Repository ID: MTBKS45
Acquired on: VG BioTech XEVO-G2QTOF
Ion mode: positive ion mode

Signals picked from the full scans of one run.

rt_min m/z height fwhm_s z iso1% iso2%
3.50 177.077 3.3e2 2 - - -
3.50 182.985 3.4e2 1 - - -
3.51 355.124 2.9e2 1 - - -
3.51 208.071 3.5e2 1 - - -
3.51 355.117 3.5e2 2 - - -
3.52 130.970 3.3e2 1 - - -
3.53 112.018 3.6e2 1 - - -
3.53 171.150 2.8e2 1 - - -
3.53 128.950 3.1e2 3 - - -
3.54 303.049 2.7e2 2 - - -
3.54 757.220 3.2e2 2 - - -
3.54 141.960 3.6e2 3 - - -
3.54 191.034 3.4e2 1 - - -
3.55 171.148 2.6e2 1 - - -
3.55 161.134 5.0e2 1 - - -
3.55 175.120 2.7e2 1 - - -
3.55 210.159 3.0e2 1 - - -
3.55 149.096 5.8e2 2 - - -
3.55 135.118 4.9e2 1 - - -
3.55 227.165 4.5e2 2 - - -
3.55 182.989 3.4e2 1 - - -
3.55 158.004 3.3e2 2 - - -
3.55 279.093 2.8e2 1 - - -
3.56 123.081 2.9e2 1 - - -
3.56 387.197 6.4e2 1 1 22 -
3.56 163.112 6.0e2 3 - - -
3.56 440.116 4.3e2 2 - - -
3.56 440.110 4.4e2 2 - - -
3.56 173.135 3.3e2 2 - - -
3.56 1343.350 2.9e2 2 - - -
3.56 161.131 3.9e2 2 - - -
3.56 175.117 3.0e2 2 - - -
3.57 141.959 2.9e2 2 - - -
3.57 371.206 2.7e2 1 - - -
3.57 492.154 2.8e2 1 - - -
3.58 133.064 2.6e2 1 - - -
3.59 425.162 5.7e2 1 - - -
3.59 182.985 3.1e2 1 - - -
3.59 128.953 2.8e2 1 - - -
3.59 112.017 3.8e2 1 - - -
